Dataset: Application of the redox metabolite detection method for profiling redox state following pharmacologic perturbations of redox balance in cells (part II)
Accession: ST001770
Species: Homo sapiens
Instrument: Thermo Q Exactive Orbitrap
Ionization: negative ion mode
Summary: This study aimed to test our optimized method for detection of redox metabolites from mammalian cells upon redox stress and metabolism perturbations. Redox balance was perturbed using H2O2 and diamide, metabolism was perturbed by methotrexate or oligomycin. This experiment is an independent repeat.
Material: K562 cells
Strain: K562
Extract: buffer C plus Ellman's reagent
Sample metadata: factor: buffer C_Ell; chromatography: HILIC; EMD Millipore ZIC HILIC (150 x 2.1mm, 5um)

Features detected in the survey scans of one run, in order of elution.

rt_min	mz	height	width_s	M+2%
7.88	217.030	1.2e5	13	-
7.88	196.075	1.2e5	13	-
7.88	394.081	1.1e5	16	33
7.88	135.024	1.1e5	11	-
7.88	217.047	7.5e4	9	-
7.88	414.548	7.3e4	7	-
7.88	344.036	6.6e4	9	-
7.88	114.020	6.2e4	98	-
7.90	397.080	9.3e4	16	-
7.92	161.046	4.9e5	20	-
7.92	379.070	4.7e5	21	-
7.92	153.017	3.6e5	17	-
7.92	371.084	1.9e5	12	-
7.92	458.903	1.7e5	48	65
7.92	370.100	1.6e5	13	-
7.92	87.020	1.1e5	17	-
7.92	72.993	1.0e5	93	-
7.92	125.024	7.8e4	26	-
7.92	277.033	7.5e4	13	-
7.92	130.999	7.2e4	61	-
7.92	137.987	7.1e4	17	-
7.92	404.045	6.1e4	27	-
7.95	315.094	6.9e5	11	4
7.95	345.068	2.6e5	12	-
7.95	135.025	1.7e5	13	-
7.95	200.068	1.4e5	15	-
7.95	287.039	1.1e5	11	-
7.95	242.052	1.0e5	13	-
7.95	135.037	8.9e4	13	-
7.95	357.048	7.6e4	14	-
7.97	322.083	4.4e5	12	-
7.99	111.020	8.2e5	15	-
7.99	290.088	5.3e5	12	-
7.99	164.039	4.8e5	13	-
7.99	102.056	3.4e5	17	-
7.99	135.035	1.9e5	13	-
7.99	135.034	1.3e5	11	-
7.99	293.050	1.1e5	9	-
7.99	324.058	9.2e4	14	-
7.99	344.103	7.7e4	8	-
